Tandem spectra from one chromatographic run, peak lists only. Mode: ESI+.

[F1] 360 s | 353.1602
157.101 = 411, 173.096 = 422, 187.112 = 478, 215.107 = 416, 229.123 = 579, 243.138 = 485, 257.118 = 429, 271.133 = 428, 275.128 = 562, 289.143 = 692, 307.154 = 409, 317.139 = 504, 335.149 = 746, 353.159 = 999

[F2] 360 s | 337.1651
119.086 = 366, 145.101 = 359, 157.102 = 348, 171.117 = 355, 199.112 = 361, 213.128 = 379, 217.122 = 376, 231.138 = 478, 259.133 = 508, 273.149 = 662, 291.159 = 512, 301.144 = 561, 319.154 = 694, 337.164 = 999

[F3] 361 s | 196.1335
105.070 = 27, 107.086 = 26, 122.097 = 23, 150.092 = 102, 150.128 = 32, 152.107 = 21, 164.107 = 50, 178.123 = 999, 196.133 = 918

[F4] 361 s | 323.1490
95.049 = 277, 109.065 = 290, 127.075 = 242, 145.101 = 243, 171.117 = 225, 217.123 = 316, 231.138 = 225, 245.117 = 272, 259.133 = 319, 265.144 = 387, 277.143 = 229, 305.138 = 425, 305.175 = 260, 323.149 = 999

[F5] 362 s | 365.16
199.112 = 224, 227.108 = 225, 241.123 = 263, 255.138 = 241, 259.133 = 252, 273.149 = 254, 287.129 = 282, 301.144 = 338, 319.155 = 307, 329.138 = 238, 329.175 = 272, 347.150 = 430, 347.187 = 231, 365.158 = 999

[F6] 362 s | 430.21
89.060 = 817, 133.086 = 516, 271.133 = 495, 289.143 = 459, 299.128 = 434, 317.138 = 706, 331.153 = 592, 335.149 = 699, 345.133 = 445, 349.166 = 560, 363.144 = 685, 377.159 = 765, 381.157 = 615, 395.173 = 999

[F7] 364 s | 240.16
110.060 = 54, 113.096 = 31, 123.081 = 22, 133.101 = 54, 136.076 = 89, 159.081 = 30, 161.084 = 39, 165.128 = 155, 176.107 = 349, 184.097 = 43, 190.123 = 29, 191.107 = 193, 208.134 = 999, 240.158 = 281

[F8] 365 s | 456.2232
315.159 = 424, 343.156 = 502, 357.172 = 487, 361.127 = 434, 361.165 = 407, 375.141 = 455, 375.183 = 666, 385.166 = 577, 389.164 = 539, 393.148 = 405, 403.179 = 771, 421.145 = 446, 421.191 = 999, 447.347 = 485

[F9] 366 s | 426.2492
79.055 = 140, 94.065 = 138, 95.049 = 135, 96.081 = 999, 97.065 = 169, 99.044 = 420, 114.091 = 171, 184.097 = 154, 231.139 = 175, 345.172 = 166, 373.167 = 165, 391.178 = 327, 408.240 = 629, 426.253 = 396

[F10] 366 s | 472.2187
89.060 = 222, 101.060 = 459, 117.055 = 999, 133.086 = 146, 313.143 = 107, 331.154 = 103, 359.149 = 131, 373.165 = 137, 377.160 = 117, 391.177 = 111, 405.155 = 128, 419.169 = 186, 423.166 = 110, 437.182 = 220

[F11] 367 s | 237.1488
93.070 = 42, 109.065 = 48, 121.065 = 55, 131.086 = 51, 135.080 = 62, 137.060 = 55, 139.076 = 40, 159.117 = 278, 163.076 = 100, 173.133 = 39, 177.128 = 88, 181.086 = 153, 219.138 = 90, 237.149 = 999

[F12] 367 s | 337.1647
107.086 = 304, 145.101 = 307, 171.117 = 346, 213.128 = 341, 217.122 = 328, 231.137 = 354, 245.153 = 327, 259.134 = 383, 273.149 = 521, 277.117 = 307, 291.159 = 395, 301.144 = 442, 319.155 = 688, 337.164 = 999

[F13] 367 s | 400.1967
233.117 = 879, 241.123 = 459, 287.128 = 398, 301.143 = 484, 305.138 = 451, 315.159 = 498, 319.154 = 699, 333.133 = 395, 337.164 = 380, 347.149 = 597, 347.186 = 509, 351.144 = 491, 365.160 = 999, 383.171 = 500

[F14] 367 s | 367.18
119.086 = 391, 145.101 = 424, 157.102 = 386, 173.096 = 385, 215.107 = 464, 229.123 = 479, 243.138 = 562, 271.133 = 417, 285.149 = 434, 289.143 = 532, 303.159 = 588, 331.154 = 538, 349.165 = 660, 367.175 = 999

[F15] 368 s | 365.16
157.101 = 331, 199.112 = 301, 213.128 = 285, 241.122 = 288, 255.138 = 307, 259.133 = 290, 287.128 = 306, 301.144 = 511, 319.155 = 372, 329.139 = 286, 329.175 = 295, 347.149 = 509, 347.186 = 370, 365.159 = 999

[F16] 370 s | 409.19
99.044 = 999, 107.085 = 442, 109.065 = 483, 135.081 = 478, 179.107 = 457, 267.138 = 484, 285.149 = 609, 299.164 = 454, 313.143 = 491, 327.159 = 443, 331.155 = 477, 373.165 = 515, 391.177 = 704, 409.188 = 915

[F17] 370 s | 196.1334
105.070 = 25, 107.086 = 23, 122.097 = 25, 133.065 = 22, 150.092 = 106, 150.128 = 32, 164.107 = 61, 178.123 = 999, 196.133 = 793

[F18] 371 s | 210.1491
81.070 = 34, 122.060 = 28, 123.117 = 32, 136.076 = 130, 138.091 = 39, 140.071 = 34, 149.084 = 56, 149.096 = 29, 150.091 = 465, 154.086 = 92, 164.143 = 40, 182.154 = 66, 192.138 = 988, 210.149 = 999

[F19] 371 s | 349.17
157.101 = 566, 159.117 = 494, 171.117 = 521, 173.096 = 516, 185.133 = 484, 225.128 = 483, 229.122 = 584, 243.138 = 590, 257.153 = 668, 271.133 = 556, 285.149 = 794, 303.159 = 809, 313.143 = 575, 331.154 = 999

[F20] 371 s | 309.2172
87.044 = 532, 101.060 = 678, 119.071 = 508, 157.101 = 479, 189.091 = 495, 203.107 = 608, 217.123 = 532, 227.854 = 999, 231.102 = 438, 245.117 = 528, 263.128 = 461, 273.197 = 939, 291.159 = 515, 309.216 = 783

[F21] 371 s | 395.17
119.086 = 305, 157.101 = 306, 225.128 = 281, 229.122 = 302, 243.139 = 284, 271.133 = 332, 299.128 = 292, 313.143 = 318, 317.139 = 386, 331.155 = 345, 349.166 = 287, 359.147 = 303, 377.157 = 438, 395.170 = 999

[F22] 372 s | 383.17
109.065 = 692, 119.086 = 719, 159.117 = 660, 199.112 = 706, 203.107 = 679, 245.118 = 702, 259.133 = 881, 287.128 = 918, 301.144 = 662, 305.139 = 719, 319.154 = 953, 347.150 = 659, 365.161 = 774, 383.168 = 999

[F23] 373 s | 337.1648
107.086 = 336, 145.101 = 362, 157.102 = 337, 171.117 = 312, 213.127 = 334, 231.138 = 382, 245.154 = 345, 259.133 = 381, 273.149 = 555, 286.010 = 367, 291.159 = 342, 301.143 = 440, 319.154 = 728, 337.164 = 999

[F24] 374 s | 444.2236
303.123 = 530, 317.139 = 519, 331.154 = 685, 345.169 = 553, 349.128 = 705, 349.165 = 696, 359.149 = 555, 363.144 = 583, 363.178 = 520, 377.164 = 505, 391.177 = 999, 395.176 = 528, 409.139 = 736, 409.196 = 595

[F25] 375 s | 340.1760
173.133 = 257, 199.112 = 305, 217.123 = 359, 231.138 = 222, 245.118 = 318, 259.133 = 363, 277.144 = 380, 287.128 = 229, 287.164 = 211, 305.138 = 999, 305.175 = 348, 323.149 = 880, 323.185 = 234, 340.177 = 221

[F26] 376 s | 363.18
109.065 = 223, 157.102 = 247, 183.117 = 233, 197.133 = 228, 257.154 = 234, 267.138 = 228, 271.133 = 252, 285.149 = 283, 299.164 = 492, 317.175 = 274, 327.159 = 391, 345.133 = 260, 345.170 = 731, 363.181 = 999

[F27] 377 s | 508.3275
81.070 = 32, 93.070 = 42, 95.049 = 25, 95.086 = 27, 105.070 = 28, 107.086 = 31, 110.097 = 468, 135.081 = 26, 416.317 = 42, 434.327 = 104, 447.349 = 26, 472.306 = 135, 490.317 = 502, 508.329 = 999

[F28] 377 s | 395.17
119.086 = 327, 157.101 = 329, 161.096 = 294, 171.117 = 326, 257.117 = 300, 271.134 = 349, 285.149 = 315, 299.128 = 435, 299.164 = 304, 317.139 = 396, 331.154 = 486, 359.149 = 348, 377.157 = 509, 395.169 = 999

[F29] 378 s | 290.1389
133.029 = 91, 135.044 = 89, 183.117 = 113, 195.102 = 43, 209.097 = 999, 211.112 = 241, 213.112 = 43, 216.102 = 60, 227.107 = 287, 230.118 = 46, 255.102 = 421, 258.113 = 166, 273.112 = 862, 290.140 = 88

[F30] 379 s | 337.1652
133.101 = 320, 145.101 = 372, 171.117 = 377, 213.128 = 358, 217.122 = 345, 231.139 = 369, 245.117 = 328, 255.138 = 325, 259.133 = 380, 273.149 = 561, 291.159 = 427, 301.144 = 529, 319.154 = 733, 337.164 = 999

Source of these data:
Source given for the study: environmental samples
Instrument: Q Exactive
Study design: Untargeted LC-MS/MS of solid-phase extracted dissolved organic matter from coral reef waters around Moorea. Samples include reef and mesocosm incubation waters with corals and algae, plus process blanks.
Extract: solid-phase extraction (PPL)
Material: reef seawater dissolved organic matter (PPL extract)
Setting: coral reef, Moorea
Dataset: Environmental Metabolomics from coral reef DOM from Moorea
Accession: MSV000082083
